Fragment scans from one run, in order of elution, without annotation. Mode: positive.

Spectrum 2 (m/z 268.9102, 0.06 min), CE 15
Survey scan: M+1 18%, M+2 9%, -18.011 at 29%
{"data": [[266.769,47],[210.880,63],[192.885,53],[192.878,81],[190.868,53],[167.919,49],[162.917,53],[133.916,100],[132.903,58],[131.124,86]]}

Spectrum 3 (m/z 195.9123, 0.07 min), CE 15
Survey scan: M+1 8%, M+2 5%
{"data": [[176.897,22],[150.915,34],[138.964,75],[138.954,24],[136.930,30],[134.903,28],[127.028,49],[120.954,100],[116.976,28],[113.965,61]]}

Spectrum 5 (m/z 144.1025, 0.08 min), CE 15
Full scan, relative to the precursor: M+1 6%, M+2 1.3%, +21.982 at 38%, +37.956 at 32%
{"data": [[144.104,100],[128.054,19],[105.884,14]]}

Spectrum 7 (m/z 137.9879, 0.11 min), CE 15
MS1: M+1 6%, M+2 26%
{"data": [[136.464,72],[135.775,49],[133.387,67],[118.221,44],[117.682,51],[106.577,100]]}

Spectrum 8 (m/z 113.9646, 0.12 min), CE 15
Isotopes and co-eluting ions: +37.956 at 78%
{"data": [[113.798,100]]}

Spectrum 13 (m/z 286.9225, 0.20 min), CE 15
{"data": [[229.876,7],[228.898,7],[228.892,9],[227.885,33],[218.907,11],[210.885,8],[210.876,12],[209.874,100],[192.871,10],[181.864,9]]}

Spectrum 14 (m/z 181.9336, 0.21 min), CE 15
{"data": [[166.806,100],[164.064,39],[135.094,56],[134.944,87],[130.063,54],[122.058,83],[113.964,35]]}

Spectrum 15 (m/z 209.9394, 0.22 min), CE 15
{"data": [[167.955,30],[151.905,29],[150.908,32],[149.906,41],[141.067,29],[140.970,47],[138.965,39],[132.904,100],[104.960,49],[100.931,24]]}

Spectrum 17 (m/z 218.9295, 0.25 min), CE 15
{"data": [[215.109,82],[198.808,69],[197.818,51],[180.993,51],[156.035,78],[152.855,42],[136.180,42],[133.915,56],[133.867,41],[128.061,100]]}

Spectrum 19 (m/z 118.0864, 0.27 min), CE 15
{"data": [[118.087,100]]}

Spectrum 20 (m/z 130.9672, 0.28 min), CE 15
{"data": [[115.966,100]]}

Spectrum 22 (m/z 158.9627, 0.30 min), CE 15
{"data": [[156.818,77],[140.051,73],[132.846,67],[129.070,50],[121.022,100],[116.065,70]]}

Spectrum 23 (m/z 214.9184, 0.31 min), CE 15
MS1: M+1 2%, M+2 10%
{"data": [[166.193,46],[158.926,36],[148.917,38],[140.969,100],[136.933,32],[135.912,32],[133.914,86],[128.950,30],[120.953,38],[111.095,66]]}

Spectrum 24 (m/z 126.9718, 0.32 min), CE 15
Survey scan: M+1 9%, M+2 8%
{"data": [[124.204,100]]}

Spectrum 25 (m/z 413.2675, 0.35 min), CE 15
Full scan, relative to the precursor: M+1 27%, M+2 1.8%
{"data": [[413.265,78],[346.750,80],[333.833,66],[328.821,95],[317.313,100],[314.844,98],[312.301,90],[274.823,85],[249.836,72],[248.823,76]]}

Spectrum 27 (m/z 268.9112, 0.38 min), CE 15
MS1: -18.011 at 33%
{"data": [[263.140,54],[218.863,56],[211.967,66],[211.874,100],[210.880,63],[204.115,60],[199.864,62],[195.870,76],[163.061,54],[132.903,63]]}

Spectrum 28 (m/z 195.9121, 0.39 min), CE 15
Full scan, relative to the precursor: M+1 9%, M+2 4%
{"data": [[140.958,100],[139.054,41],[136.931,41],[135.908,92],[122.952,52],[121.953,75],[120.955,49],[119.973,60],[118.922,87],[113.967,36]]}

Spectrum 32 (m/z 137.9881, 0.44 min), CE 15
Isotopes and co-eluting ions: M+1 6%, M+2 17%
{"data": [[126.962,66],[126.937,95],[126.081,52],[118.875,49],[103.007,100]]}

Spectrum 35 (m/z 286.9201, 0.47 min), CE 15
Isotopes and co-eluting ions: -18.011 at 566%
{"data": [[251.084,11],[250.901,14],[245.892,27],[228.880,13],[227.885,22],[227.877,10],[211.871,10],[210.878,19],[210.873,17],[209.873,100]]}

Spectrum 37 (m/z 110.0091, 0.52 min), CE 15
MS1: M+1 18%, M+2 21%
{"data": [[101.984,100],[100.653,83]]}

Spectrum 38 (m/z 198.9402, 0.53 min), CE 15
{"data": [[183.152,49],[165.970,60],[158.924,100],[140.937,80],[139.169,49],[138.939,52],[126.980,54],[126.969,62],[124.941,45],[108.962,49]]}

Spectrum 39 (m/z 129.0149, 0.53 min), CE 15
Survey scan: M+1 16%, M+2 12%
{"data": [[116.994,100]]}

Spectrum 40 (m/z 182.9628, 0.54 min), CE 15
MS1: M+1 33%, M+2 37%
{"data": [[181.069,18],[180.006,79],[170.079,20],[164.170,38],[144.929,24],[139.961,68],[127.974,62],[126.974,88],[108.960,100],[101.019,23]]}

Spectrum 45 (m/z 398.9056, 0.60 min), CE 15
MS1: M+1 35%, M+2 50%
{"data": [[332.781,4],[328.839,3],[312.007,3],[300.821,4],[198.866,7],[196.869,100],[182.894,5],[180.899,14],[180.894,9],[164.920,3]]}

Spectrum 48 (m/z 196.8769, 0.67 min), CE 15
{"data": [[180.984,68],[170.027,54],[138.964,100],[137.123,100]]}

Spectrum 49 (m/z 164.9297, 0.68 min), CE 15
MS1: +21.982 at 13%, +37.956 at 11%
{"data": [[155.996,74],[153.069,100],[138.058,100],[107.075,93]]}

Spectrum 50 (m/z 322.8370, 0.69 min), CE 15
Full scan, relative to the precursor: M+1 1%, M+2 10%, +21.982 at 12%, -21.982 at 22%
{"data": [[308.063,14],[266.041,15],[192.033,19],[187.109,34],[182.080,14],[182.056,100],[180.899,14],[178.054,22],[167.087,19],[166.083,46]]}

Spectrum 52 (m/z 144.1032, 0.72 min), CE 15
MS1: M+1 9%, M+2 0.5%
{"data": [[144.103,100],[102.055,1]]}

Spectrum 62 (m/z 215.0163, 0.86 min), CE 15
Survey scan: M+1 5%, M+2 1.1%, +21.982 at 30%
{"data": [[172.155,31],[158.083,100],[150.056,53],[139.965,33],[139.002,32],[131.020,29],[126.031,35],[122.032,50],[118.922,52],[101.112,65]]}

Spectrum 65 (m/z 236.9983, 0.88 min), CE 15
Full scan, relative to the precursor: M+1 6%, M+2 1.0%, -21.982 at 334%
{"data": [[196.098,100],[180.045,49],[179.078,57],[136.933,49],[129.026,60],[128.109,45],[124.084,41],[120.951,39],[115.056,43],[110.035,75]]}

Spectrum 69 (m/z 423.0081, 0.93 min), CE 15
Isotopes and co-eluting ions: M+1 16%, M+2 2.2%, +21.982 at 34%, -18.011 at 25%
{"data": [[404.093,9],[186.990,14],[168.982,18],[161.064,8],[142.032,16],[124.992,100],[122.975,18],[119.980,7],[114.942,7],[101.047,8]]}

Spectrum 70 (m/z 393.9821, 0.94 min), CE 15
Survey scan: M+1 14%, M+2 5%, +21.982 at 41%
{"data": [[217.071,48],[215.019,47],[201.955,100],[197.945,78],[172.989,42],[155.951,51],[131.951,48],[129.972,50],[119.049,40],[114.946,62]]}

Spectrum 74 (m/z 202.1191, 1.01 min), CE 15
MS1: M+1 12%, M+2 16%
{"data": [[168.980,73],[161.067,55],[159.126,65],[159.071,75],[158.131,77],[134.064,100],[124.077,57],[117.052,69],[108.086,100],[102.943,59]]}

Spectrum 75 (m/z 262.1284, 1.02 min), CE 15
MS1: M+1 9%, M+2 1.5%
{"data": [[215.137,35],[144.105,25],[140.002,23],[136.076,58],[131.072,20],[129.079,27],[119.050,100],[116.074,20],[111.103,33],[107.048,23]]}

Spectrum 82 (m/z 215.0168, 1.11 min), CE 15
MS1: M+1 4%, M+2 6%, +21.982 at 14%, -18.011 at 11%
{"data": [[206.948,28],[198.024,20],[189.041,31],[175.979,28],[164.036,32],[136.934,100],[123.040,25],[119.048,28],[107.060,51],[105.067,25]]}

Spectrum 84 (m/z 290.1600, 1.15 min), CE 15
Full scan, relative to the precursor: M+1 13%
{"data": [[290.159,68],[276.114,57],[230.113,66],[217.096,100],[215.090,91],[143.051,60],[123.042,63],[116.075,60],[116.056,100],[110.977,99]]}

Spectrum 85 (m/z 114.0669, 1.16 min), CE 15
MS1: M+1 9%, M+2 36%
{"data": [[114.068,100]]}

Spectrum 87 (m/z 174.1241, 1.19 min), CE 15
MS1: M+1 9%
{"data": [[174.123,100],[172.090,67],[156.137,35],[154.076,30],[152.944,31],[138.043,42],[137.860,59],[136.934,52],[133.163,40],[132.070,61]]}

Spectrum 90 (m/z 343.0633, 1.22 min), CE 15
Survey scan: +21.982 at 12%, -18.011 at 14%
{"data": [[231.033,51],[191.916,49],[185.933,100],[170.000,51],[167.031,49],[164.921,45],[160.923,48],[152.054,51],[133.907,43],[122.060,63]]}

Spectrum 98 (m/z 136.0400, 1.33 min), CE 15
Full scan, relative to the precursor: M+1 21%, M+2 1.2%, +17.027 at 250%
{"data": [[136.039,41],[122.037,63],[120.037,100],[110.060,78],[110.036,66],[100.958,37]]}

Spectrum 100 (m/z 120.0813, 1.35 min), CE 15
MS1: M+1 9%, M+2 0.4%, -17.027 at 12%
{"data": [[103.054,100]]}

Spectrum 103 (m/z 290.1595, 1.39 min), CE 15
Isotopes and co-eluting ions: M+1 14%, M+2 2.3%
{"data": [[290.162,88],[253.023,88],[217.923,86],[201.047,76],[191.997,72],[124.024,72],[119.049,86],[113.939,88],[112.022,100],[101.061,94]]}

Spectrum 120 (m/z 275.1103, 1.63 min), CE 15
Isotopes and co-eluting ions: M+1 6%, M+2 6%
{"data": [[275.111,20],[259.079,24],[201.047,18],[200.987,19],[162.057,19],[143.032,19],[132.998,22],[121.030,100],[110.959,20],[103.023,23]]}

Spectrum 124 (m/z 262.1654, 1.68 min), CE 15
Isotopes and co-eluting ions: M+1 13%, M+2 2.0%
{"data": [[221.037,74],[200.143,71],[200.030,64],[162.098,72],[161.997,61],[154.097,71],[152.074,88],[128.073,65],[114.056,100],[107.050,65]]}

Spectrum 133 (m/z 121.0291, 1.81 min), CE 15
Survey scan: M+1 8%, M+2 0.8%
{"data": [[121.027,28],[111.573,100]]}

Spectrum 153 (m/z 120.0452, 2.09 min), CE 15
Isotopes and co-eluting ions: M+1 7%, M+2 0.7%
{"data": [[120.301,100],[120.045,52]]}

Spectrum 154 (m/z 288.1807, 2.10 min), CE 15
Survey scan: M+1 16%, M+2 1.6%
{"data": [[272.086,55],[241.153,76],[216.938,52],[207.010,53],[206.068,91],[205.056,66],[201.050,65],[192.109,100],[138.058,77],[132.998,62]]}

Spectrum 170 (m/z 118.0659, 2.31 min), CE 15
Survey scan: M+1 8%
{"data": [[118.067,100],[115.885,6]]}

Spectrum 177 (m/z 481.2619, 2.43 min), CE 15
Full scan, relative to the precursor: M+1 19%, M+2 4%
{"data": [[481.262,100]]}

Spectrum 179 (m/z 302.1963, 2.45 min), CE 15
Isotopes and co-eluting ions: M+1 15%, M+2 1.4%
{"data": [[302.199,100],[243.968,19],[230.997,17],[220.044,17],[203.071,23],[176.040,29],[174.022,21],[146.063,16],[144.107,27],[130.066,31]]}

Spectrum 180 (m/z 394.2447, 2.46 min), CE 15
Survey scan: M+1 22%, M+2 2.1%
{"data": [[281.118,56],[275.025,63],[259.097,59],[227.087,59],[221.077,50],[177.049,50],[175.116,82],[164.073,60],[155.085,53],[117.071,100]]}

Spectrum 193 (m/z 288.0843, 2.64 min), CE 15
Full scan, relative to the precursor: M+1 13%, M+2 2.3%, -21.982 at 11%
{"data": [[230.963,64],[228.071,71],[228.062,63],[212.870,100],[188.038,68],[171.066,61],[161.108,60],[132.058,56],[125.001,71],[116.849,68]]}

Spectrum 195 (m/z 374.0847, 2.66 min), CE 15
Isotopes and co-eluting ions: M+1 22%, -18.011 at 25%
{"data": [[274.059,77],[273.094,100],[249.093,78],[243.081,78],[173.029,91],[169.036,89],[164.060,94],[160.014,82],[149.095,92],[121.065,83]]}

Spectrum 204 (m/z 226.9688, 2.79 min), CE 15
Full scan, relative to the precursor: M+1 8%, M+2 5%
{"data": [[183.117,10],[168.033,5],[166.037,7],[153.071,11],[147.984,100],[147.032,13],[145.984,6],[142.056,5],[134.110,5],[116.914,6]]}

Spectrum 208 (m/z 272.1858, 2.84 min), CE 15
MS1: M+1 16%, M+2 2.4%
{"data": [[235.028,45],[212.103,52],[204.101,37],[191.039,46],[163.008,35],[160.992,100],[152.007,39],[144.102,32],[131.076,44],[100.022,34]]}

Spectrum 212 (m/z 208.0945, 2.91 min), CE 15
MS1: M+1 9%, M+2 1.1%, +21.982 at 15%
{"data": [[172.171,52],[168.987,52],[167.072,52],[163.211,100],[147.984,55],[133.842,58],[131.074,56],[120.080,47],[118.040,51],[107.072,63]]}

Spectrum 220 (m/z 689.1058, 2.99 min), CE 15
{"data": [[687.356,52],[685.710,66],[684.116,47],[677.209,100],[667.078,71],[652.299,89],[635.528,48],[577.622,72],[552.268,51],[315.026,53]]}

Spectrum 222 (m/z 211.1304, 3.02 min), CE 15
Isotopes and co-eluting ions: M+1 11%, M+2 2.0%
{"data": [[211.129,100],[142.055,53],[139.049,52],[138.980,53],[128.902,65],[128.064,60],[124.074,60],[121.957,67],[120.119,60],[114.090,53]]}

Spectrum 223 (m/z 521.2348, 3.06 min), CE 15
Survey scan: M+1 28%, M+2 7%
{"data": [[491.184,96],[391.235,62],[386.106,90],[349.061,91],[326.148,75],[303.165,62],[295.168,100],[285.185,85],[243.130,65],[124.116,81]]}

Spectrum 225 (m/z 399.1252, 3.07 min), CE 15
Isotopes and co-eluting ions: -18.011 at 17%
{"data": [[378.113,69],[323.974,57],[289.059,53],[270.027,53],[231.166,55],[227.126,100],[223.134,52],[209.779,81],[171.997,64],[163.008,68]]}

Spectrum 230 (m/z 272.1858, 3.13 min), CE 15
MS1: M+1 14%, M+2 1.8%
{"data": [[232.988,52],[191.939,70],[190.979,64],[186.949,65],[176.101,74],[175.005,51],[173.096,69],[142.078,100],[129.068,72],[111.081,46]]}

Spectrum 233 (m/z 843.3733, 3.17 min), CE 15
{"data": [[843.372,100],[840.115,10],[839.417,4],[839.125,7],[833.123,5],[822.602,7],[795.605,4],[704.275,5],[641.011,5],[136.078,8]]}

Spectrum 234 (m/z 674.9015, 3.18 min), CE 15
{"data": [[671.700,69],[670.499,67],[669.910,78],[669.512,93],[663.691,82],[655.087,100],[552.665,61],[538.259,74],[286.068,93],[177.055,76]]}

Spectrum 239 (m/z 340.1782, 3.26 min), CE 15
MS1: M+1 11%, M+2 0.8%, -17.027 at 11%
{"data": [[295.884,84],[261.039,60],[256.006,100],[221.013,56],[211.042,60],[199.979,63],[176.027,79],[173.011,79],[161.029,75],[159.113,56]]}

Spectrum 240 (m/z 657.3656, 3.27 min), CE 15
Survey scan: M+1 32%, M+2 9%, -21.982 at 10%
{"data": [[657.369,100],[657.357,38],[651.350,46],[642.267,63],[621.445,32],[604.293,70],[595.502,69],[450.672,33],[387.665,33],[227.026,30]]}

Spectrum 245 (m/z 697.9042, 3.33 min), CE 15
{"data": [[669.705,43],[656.486,59],[655.282,45],[652.615,43],[652.412,100],[584.079,55],[570.141,48],[309.027,49],[170.065,46],[168.082,46]]}

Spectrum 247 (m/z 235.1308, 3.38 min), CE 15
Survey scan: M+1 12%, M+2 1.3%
{"data": [[215.252,89],[208.105,89],[155.039,70],[150.913,56],[149.909,78],[143.087,70],[134.070,57],[133.911,100],[132.905,88],[132.901,59]]}

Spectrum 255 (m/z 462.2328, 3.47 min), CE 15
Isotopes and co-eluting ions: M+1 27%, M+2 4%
{"data": [[462.226,38],[346.136,33],[343.081,31],[320.094,39],[308.176,53],[289.106,100],[245.113,50],[230.042,45],[140.071,35],[100.990,30]]}

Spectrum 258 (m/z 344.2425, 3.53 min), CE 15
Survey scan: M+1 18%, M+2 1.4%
{"data": [[204.066,50],[202.012,63],[170.065,52],[170.059,89],[163.133,49],[159.117,77],[159.080,53],[144.104,48],[117.072,100],[115.055,62]]}

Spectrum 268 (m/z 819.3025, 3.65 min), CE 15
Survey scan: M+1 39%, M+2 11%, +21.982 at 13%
{"data": [[423.152,4],[422.150,25],[421.146,100],[403.139,4],[403.129,2],[361.111,2],[245.116,2]]}

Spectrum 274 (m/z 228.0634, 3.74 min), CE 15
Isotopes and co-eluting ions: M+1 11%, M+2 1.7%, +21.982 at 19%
{"data": [[202.071,48],[187.005,96],[181.066,100],[178.979,55],[171.080,52],[162.015,46],[149.908,49],[130.066,46],[112.991,58],[100.981,49]]}

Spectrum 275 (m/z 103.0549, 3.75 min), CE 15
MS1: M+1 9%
{"data": [[103.055,100]]}

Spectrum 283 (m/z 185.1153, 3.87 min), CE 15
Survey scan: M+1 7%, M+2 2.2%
{"data": [[175.986,73],[156.098,73],[144.904,51],[144.055,53],[128.065,100],[127.055,73],[125.868,44],[120.956,56],[116.933,47],[107.900,42]]}

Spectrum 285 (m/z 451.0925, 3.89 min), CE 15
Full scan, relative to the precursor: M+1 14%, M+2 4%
{"data": [[319.061,15],[317.070,100],[275.059,81],[257.049,38],[257.044,18],[231.047,12],[229.054,80],[213.060,12],[177.128,10],[117.072,15]]}

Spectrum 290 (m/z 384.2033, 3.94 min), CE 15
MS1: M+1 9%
{"data": [[384.206,100],[325.213,58],[302.998,98],[285.785,55],[229.057,54],[222.949,57],[222.144,57],[215.069,54],[203.004,68],[192.111,51]]}

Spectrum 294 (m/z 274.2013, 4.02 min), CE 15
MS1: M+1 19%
{"data": [[247.060,45],[229.054,83],[191.102,50],[175.113,42],[175.077,52],[167.917,56],[150.914,100],[143.067,58],[117.071,60],[103.054,40]]}

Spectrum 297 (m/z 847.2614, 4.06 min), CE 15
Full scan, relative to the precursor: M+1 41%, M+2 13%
{"data": [[437.132,4],[436.129,19],[435.126,100],[417.115,8],[355.116,5],[337.102,4],[259.094,3]]}

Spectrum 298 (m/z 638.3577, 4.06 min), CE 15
{"data": [[433.079,6],[391.073,4],[318.074,14],[317.069,100],[276.065,3],[275.058,19],[257.050,13],[229.054,15],[191.107,15],[145.102,4]]}

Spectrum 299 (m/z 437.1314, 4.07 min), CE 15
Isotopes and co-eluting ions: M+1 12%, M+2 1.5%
{"data": [[437.133,38],[419.117,36],[418.120,96],[358.119,23],[356.119,71],[338.105,36],[302.114,25],[281.074,32],[260.097,100],[259.092,38]]}

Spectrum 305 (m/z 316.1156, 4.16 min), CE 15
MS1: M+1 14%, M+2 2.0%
{"data": [[275.061,100],[257.048,30],[231.069,34],[229.054,51],[217.138,17],[217.090,18],[203.117,20],[175.046,54],[160.079,18],[143.062,18]]}

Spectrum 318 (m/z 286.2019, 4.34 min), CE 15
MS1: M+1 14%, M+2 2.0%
{"data": [[248.000,33],[227.883,47],[210.876,33],[209.874,100],[197.081,42],[184.067,51],[156.069,29],[114.982,38],[113.941,40],[103.054,45]]}

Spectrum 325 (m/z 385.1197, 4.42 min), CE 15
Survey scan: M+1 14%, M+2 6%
{"data": [[297.100,62],[270.856,54],[268.973,54],[240.916,52],[193.090,57],[191.074,89],[180.140,84],[166.148,54],[137.062,52],[135.081,100]]}

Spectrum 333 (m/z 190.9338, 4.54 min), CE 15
{"data": [[165.068,31],[147.114,36],[147.073,44],[145.100,31],[138.964,30],[135.045,100],[117.071,44],[116.059,65],[115.057,36],[107.048,29]]}

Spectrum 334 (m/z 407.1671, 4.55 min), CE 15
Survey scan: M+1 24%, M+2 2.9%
{"data": [[407.167,100],[402.490,7],[317.826,6],[287.767,6],[258.218,6],[240.970,6],[235.075,7],[187.006,5],[177.054,5],[161.113,5]]}

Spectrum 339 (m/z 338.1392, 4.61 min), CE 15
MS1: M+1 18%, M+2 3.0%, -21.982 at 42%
{"data": [[279.874,73],[279.227,67],[242.932,100],[239.120,94],[217.091,71],[202.863,67],[187.991,71],[170.138,65],[157.034,65],[116.934,78]]}

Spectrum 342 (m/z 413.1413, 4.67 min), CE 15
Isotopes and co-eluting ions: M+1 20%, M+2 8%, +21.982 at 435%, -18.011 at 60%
{"data": [[357.984,59],[336.724,64],[322.861,100],[320.388,69],[303.904,60],[291.090,69],[281.717,63],[237.109,76],[221.084,95],[187.125,69]]}

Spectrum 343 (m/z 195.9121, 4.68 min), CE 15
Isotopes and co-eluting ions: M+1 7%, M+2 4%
{"data": [[183.099,27],[159.053,20],[156.897,22],[147.042,21],[138.965,48],[137.046,20],[121.063,18],[120.975,32],[120.954,100],[104.932,30]]}

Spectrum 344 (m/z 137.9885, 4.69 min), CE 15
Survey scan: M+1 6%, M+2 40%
{"data": [[114.972,100]]}

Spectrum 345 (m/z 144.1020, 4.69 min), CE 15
{"data": [[144.100,100],[109.579,76],[105.689,50],[102.925,43]]}

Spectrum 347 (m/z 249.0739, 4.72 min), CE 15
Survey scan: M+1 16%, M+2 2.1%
{"data": [[230.063,7],[203.103,13],[192.932,9],[190.935,19],[167.918,23],[161.059,10],[150.912,27],[149.907,100],[132.904,35],[109.065,10]]}

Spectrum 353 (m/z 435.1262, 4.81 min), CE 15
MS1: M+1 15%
{"data": [[435.127,100],[355.112,30],[353.098,92],[340.095,16],[309.074,14],[301.104,12],[259.093,47],[217.092,14],[216.078,12],[215.075,34]]}

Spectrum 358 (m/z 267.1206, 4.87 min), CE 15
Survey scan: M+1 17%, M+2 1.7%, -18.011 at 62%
{"data": [[267.121,51],[252.191,65],[174.902,52],[166.932,69],[156.891,48],[149.905,70],[135.910,48],[134.057,96],[132.905,100],[103.054,96]]}

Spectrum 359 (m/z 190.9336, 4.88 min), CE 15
{"data": [[185.053,49],[151.053,38],[150.988,48],[150.032,100],[143.085,48],[138.067,64],[137.022,87],[133.902,43],[132.908,38],[128.064,41]]}

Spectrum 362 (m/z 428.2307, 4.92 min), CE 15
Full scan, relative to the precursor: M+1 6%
{"data": [[428.227,100],[417.316,13],[396.058,10],[379.063,10],[323.326,10],[313.137,12],[298.870,12],[280.178,10],[191.106,46],[145.103,11]]}

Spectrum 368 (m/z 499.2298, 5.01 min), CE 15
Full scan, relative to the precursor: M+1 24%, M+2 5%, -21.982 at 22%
{"data": [[499.230,100],[497.376,8],[485.087,9],[417.203,8],[409.134,8],[276.878,7],[270.833,7],[238.965,7],[180.101,7],[136.970,9]]}

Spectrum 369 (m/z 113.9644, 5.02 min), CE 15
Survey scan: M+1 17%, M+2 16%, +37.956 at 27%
{"data": [[106.148,100]]}

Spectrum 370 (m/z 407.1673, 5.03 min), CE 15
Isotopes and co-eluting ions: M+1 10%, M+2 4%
{"data": [[407.171,75],[293.022,91],[286.971,84],[283.033,70],[282.849,75],[264.134,73],[214.090,77],[193.882,82],[129.069,100],[117.069,73]]}

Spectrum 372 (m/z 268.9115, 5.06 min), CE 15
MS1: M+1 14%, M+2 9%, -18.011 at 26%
{"data": [[237.759,96],[195.919,78],[194.973,70],[184.944,76],[181.101,87],[168.824,100],[167.090,78],[166.029,80],[137.892,72],[130.067,87]]}

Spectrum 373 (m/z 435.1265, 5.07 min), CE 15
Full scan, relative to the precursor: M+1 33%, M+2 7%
{"data": [[435.132,36],[435.123,100],[379.105,38],[348.246,55],[301.107,53],[259.095,35],[251.010,53],[249.837,40],[186.125,38],[178.893,39]]}

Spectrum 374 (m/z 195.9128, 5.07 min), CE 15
{"data": [[151.050,38],[138.967,48],[138.065,50],[129.006,19],[124.893,18],[120.954,100],[114.968,88],[114.933,18],[102.109,40],[100.994,21]]}

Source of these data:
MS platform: Waters SYNAPT G2-S
